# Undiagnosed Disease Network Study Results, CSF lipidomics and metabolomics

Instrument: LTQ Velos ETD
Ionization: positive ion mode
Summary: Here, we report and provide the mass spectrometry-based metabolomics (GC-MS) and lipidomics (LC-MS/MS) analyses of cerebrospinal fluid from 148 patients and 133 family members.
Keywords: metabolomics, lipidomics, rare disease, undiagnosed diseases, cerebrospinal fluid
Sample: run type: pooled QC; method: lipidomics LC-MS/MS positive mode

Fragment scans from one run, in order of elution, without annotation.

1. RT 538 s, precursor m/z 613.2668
181.026 8
189.031 5
227.047 6
245.094 9
283.109 13
313.120 100
369.182 30
501.144 8
557.206 80
613.268 38

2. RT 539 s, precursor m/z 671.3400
181.026 19
182.029 5
245.093 5
283.108 6
284.112 7
313.119 16
314.123 16
315.125 8
369.182 40
370.185 60
371.188 43
557.204 6
558.209 29
559.211 43
614.272 40
615.274 100
671.338 55

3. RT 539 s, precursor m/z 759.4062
127.015 6
183.832 5
189.031 5
227.067 28
241.061 6
245.094 19
258.162 4
363.172 8
401.209 100
419.235 5
557.180 7
575.351 27
626.708 4
650.956 4
666.466 4
691.313 10
701.357 17

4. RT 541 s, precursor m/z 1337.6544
369.198 4
557.170 12
613.272 41
669.247 100

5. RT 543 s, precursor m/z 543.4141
104.107 20
198.089 100
346.333 10
543.415 46

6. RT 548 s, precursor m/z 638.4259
337.024 5
393.086 9
394.089 8
525.179 10
526.182 30
581.240 11
582.245 100

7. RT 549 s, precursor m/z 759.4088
189.031 5
241.062 9
245.093 21
401.208 100
701.356 12

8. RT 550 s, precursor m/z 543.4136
104.107 21
198.089 100
346.333 10
543.414 49

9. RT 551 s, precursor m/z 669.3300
181.026 19
189.031 4
229.099 7
245.094 12
283.109 12
313.120 29
369.183 100
385.213 14
557.206 55
613.268 89
669.330 43

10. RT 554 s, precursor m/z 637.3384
165.031 14
241.063 8
297.125 12
353.188 99
393.087 5
525.157 7
525.224 23
581.208 13
581.285 89
637.342 100

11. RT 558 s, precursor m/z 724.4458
637.288 100

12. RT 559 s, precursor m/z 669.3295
165.031 7
181.026 5
195.042 100
229.099 7
245.094 8
307.110 5
313.120 8
363.172 15
369.187 28
385.214 13
501.144 4
557.207 56
613.269 60
669.330 20

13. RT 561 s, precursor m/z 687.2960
198.992 21
331.086 26
387.149 68
519.110 15
575.172 81
631.234 100
687.297 24

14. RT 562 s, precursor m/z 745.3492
461.369 15
526.285 26
553.352 16
615.212 15
660.090 21
670.509 15
671.412 24
672.594 15
684.560 14
685.566 24
686.400 18
687.111 15
701.454 81
702.490 44
713.578 21
726.470 16
727.526 100
728.544 44

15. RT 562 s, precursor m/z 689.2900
200.989 6
333.083 7
387.149 5
388.152 7
389.146 35
521.108 6
576.176 8
577.171 46
632.238 17
633.233 100
689.296 41

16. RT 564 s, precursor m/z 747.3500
334.273 16
427.269 26
448.274 15
547.329 21
548.267 26
611.632 22
641.050 17
662.233 15
663.151 28
671.161 21
678.813 15
687.851 25
689.475 31
702.358 39
711.490 19
716.058 17
729.490 100
730.333 51

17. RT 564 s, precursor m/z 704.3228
402.239 10
403.276 12
404.293 9
648.255 9
687.211 100

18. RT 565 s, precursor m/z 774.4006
556.284 14
631.291 21
676.397 10
687.289 55
688.586 11
689.324 31
700.822 23
701.443 100
713.487 19
714.456 33
715.483 26
716.398 47
738.723 9
740.696 11
755.579 15
756.567 19
757.435 11
774.401 16

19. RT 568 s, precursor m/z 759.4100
219.174 6
241.062 9
245.094 17
401.208 100
701.356 12

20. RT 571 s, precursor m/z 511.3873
451.350 6
452.284 100
453.304 16

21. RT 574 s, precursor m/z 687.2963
198.992 19
331.086 26
387.148 67
519.109 15
575.172 77
631.234 100
687.297 23

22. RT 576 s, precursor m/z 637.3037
337.032 18
363.236 5
393.076 65
413.053 6
449.112 5
469.155 14
525.173 21
581.222 100

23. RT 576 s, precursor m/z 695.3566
353.176 21
389.303 23
414.662 24
425.360 22
457.102 24
559.089 17
583.249 29
610.200 51
619.355 23
621.264 35
635.351 22
637.309 89
639.249 55
647.362 29
652.645 25
665.023 17
668.089 27
677.143 100

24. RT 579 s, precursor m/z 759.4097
241.061 11
245.093 18
401.208 100
701.358 12

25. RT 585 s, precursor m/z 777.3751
245.094 10
363.109 5
419.174 100
692.315 12
719.320 15

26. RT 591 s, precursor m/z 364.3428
254.286 17
271.332 23
272.295 100
290.279 86
345.352 19
346.322 65

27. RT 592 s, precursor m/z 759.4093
184.073 4
241.063 10
245.093 17
401.208 100
701.354 11

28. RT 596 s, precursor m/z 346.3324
95.094 4
96.128 6
97.063 5
121.014 8
134.942 10
136.099 5
149.152 4
253.307 9
254.251 37
271.249 20
272.263 100
290.193 24
303.326 9
310.324 6
328.284 12
329.267 4

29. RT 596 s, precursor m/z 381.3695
165.148 4
177.102 6
193.115 8
223.172 4
237.207 5
249.195 4
293.203 8
307.213 5
321.228 17
322.274 6
323.163 7
325.271 6
335.291 10
339.361 6
345.344 18
347.122 4
363.253 100
364.337 13

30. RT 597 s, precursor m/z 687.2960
198.992 18
331.086 22
387.149 64
519.110 14
575.172 76
631.235 100
687.298 23

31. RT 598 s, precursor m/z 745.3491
313.321 4
687.248 86
727.515 100
728.508 56

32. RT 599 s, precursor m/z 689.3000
198.992 5
200.989 15
333.083 20
387.148 8
388.152 10
389.146 57
521.107 14
576.175 13
577.171 75
632.238 16
633.233 100
689.296 24

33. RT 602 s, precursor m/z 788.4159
534.632 5
547.481 5
687.306 100
688.323 7
689.276 15
701.502 17
727.597 4
769.886 5
770.663 8
771.610 60

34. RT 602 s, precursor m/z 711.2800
709.925 1
709.989 1
710.037 1
710.090 1
710.283 91
710.526 1
710.585 1
710.639 1
711.018 1
711.277 100
711.470 1
711.530 1
711.586 1
711.643 1

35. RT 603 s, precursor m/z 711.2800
710.232 100
711.200 80

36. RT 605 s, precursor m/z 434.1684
237.048 28
385.085 100
417.003 28

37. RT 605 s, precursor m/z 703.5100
177.103 5
199.244 6
221.129 9
273.742 6
333.901 10
355.939 25
377.889 19
399.916 10
403.325 5
560.816 6
568.780 22
569.449 16
647.250 7
651.219 8
673.136 11
686.411 28
687.260 6
695.151 100

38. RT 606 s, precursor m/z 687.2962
198.992 19
331.086 22
387.149 67
519.110 14
575.172 75
631.235 100
687.298 24

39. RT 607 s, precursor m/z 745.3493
401.160 12
445.195 20
687.301 100
727.475 12
728.573 7

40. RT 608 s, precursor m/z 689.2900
200.989 16
333.083 19
388.152 8
389.146 56
521.107 12
576.176 7
577.171 73
632.237 7
633.233 100
689.296 23

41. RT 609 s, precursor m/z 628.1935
207.019 7
222.978 33
225.008 6
355.139 26
371.079 100
389.091 6
445.081 37
591.913 7
593.057 31
610.426 12
611.241 14

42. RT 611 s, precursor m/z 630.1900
223.086 9
225.105 7
371.151 18
372.177 7
373.136 27
387.211 20
447.137 11
519.100 14
545.134 4
575.109 100
594.905 16
611.350 6
612.416 6
613.310 5

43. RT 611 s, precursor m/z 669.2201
181.026 16
195.042 5
245.093 7
283.109 10
313.120 29
369.182 100
557.206 47
613.268 91

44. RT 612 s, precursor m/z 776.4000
431.475 6
591.380 12
682.894 8
687.186 13
687.958 10
689.247 100
691.154 81
692.000 20
698.324 6
713.682 9
715.977 8
717.790 15
719.815 7
731.953 9
740.420 8
745.399 15
758.728 19
759.491 28

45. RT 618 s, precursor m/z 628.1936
223.132 43
229.996 16
355.092 35
371.085 100
377.819 19
415.332 35
445.192 24
467.409 14
494.390 20
502.837 21
543.323 28
567.705 17
569.359 15
592.282 22
593.088 36
609.563 31
610.474 59
611.513 64

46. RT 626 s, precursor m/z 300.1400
109.132 17
120.010 24
143.040 11
188.079 12
197.191 13
200.134 12
212.155 26
223.167 15
226.177 18
226.823 13
232.138 20
241.186 21
245.094 22
254.216 15
264.264 39
277.215 21
282.141 100
283.060 91

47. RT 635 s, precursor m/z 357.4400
356.289 1
356.433 13
357.147 15
357.271 1
357.304 1
357.349 1
357.439 100

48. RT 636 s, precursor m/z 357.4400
137.127 57
189.032 19
209.092 59
211.243 16
225.040 17
245.295 22
252.825 16
263.759 19
266.118 15
269.077 21
283.273 47
285.242 24
296.279 18
297.199 16
309.373 19
311.213 16
339.253 100
347.773 19

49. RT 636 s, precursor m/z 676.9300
357.439 100
375.449 28
376.456 27

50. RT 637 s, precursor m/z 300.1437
113.996 8
166.114 9
168.022 9
177.229 13
183.068 13
239.755 8
252.135 21
253.005 10
255.286 16
257.170 31
258.719 15
264.254 9
265.275 12
279.247 8
282.179 62
283.096 100
284.199 12
286.336 15

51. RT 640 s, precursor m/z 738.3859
184.045 10
302.116 13
465.210 6
520.247 44
548.201 100
549.290 9
578.509 7
603.135 7
649.400 6
662.542 13
678.293 15
680.379 12
695.414 6
703.053 9
719.659 9
720.589 25
721.408 50
729.455 7

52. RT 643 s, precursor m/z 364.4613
111.019 7
203.079 9
249.229 7
265.106 10
272.276 7
277.179 12
290.267 19
291.205 9
303.291 12
304.184 23
305.178 32
307.216 21
308.243 14
329.193 8
332.953 12
337.275 7
346.227 75
347.217 100

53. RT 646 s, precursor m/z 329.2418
123.040 2
137.093 1
138.014 1
181.091 2
183.052 3
186.042 2
197.132 3
251.116 1
253.133 3
255.124 7
268.235 23
269.188 2
283.286 2
287.198 1
297.207 2
311.198 12
312.271 4
329.241 100

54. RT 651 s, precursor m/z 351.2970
171.097 6
276.296 100
333.276 6

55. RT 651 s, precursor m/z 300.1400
97.021 14
114.108 6
131.949 6
169.997 6
211.095 8
240.167 7
242.291 11
259.060 27
282.322 67
283.219 100

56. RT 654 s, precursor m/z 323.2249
123.070 7
125.144 6
164.086 6
165.076 9
169.093 8
173.012 7
179.086 11
191.088 5
209.174 10
235.075 11
239.132 6
262.241 13
263.131 16
265.135 12
277.154 18
281.233 13
305.238 100
306.152 20

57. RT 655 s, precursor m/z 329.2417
123.044 7
124.893 8
137.027 18
138.913 5
164.818 8
181.124 9
183.125 13
186.019 7
187.093 4
251.118 7
253.136 22
255.263 24
268.233 79
269.200 5
271.214 6
283.318 11
311.250 100
312.327 50

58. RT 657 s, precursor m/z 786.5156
532.990 32
659.297 18
698.464 22
701.188 43
702.104 32
703.617 20
704.893 21
705.559 17
727.449 27
728.415 39
729.462 43
730.409 58
731.569 19
751.160 18
767.741 35
768.560 48
769.530 23
786.506 100

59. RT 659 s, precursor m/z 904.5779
265.133 7
341.303 10
385.423 8
524.315 5
800.525 19
819.330 12
820.321 10
843.753 7
846.388 7
856.496 16
886.622 14
887.616 100

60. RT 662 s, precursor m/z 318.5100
79.105 9
95.072 86
96.129 15
106.137 6
111.096 100
112.058 15
122.123 8
126.097 6
127.096 49
159.205 19
166.191 5
175.170 19
207.238 21
255.267 17
316.844 10
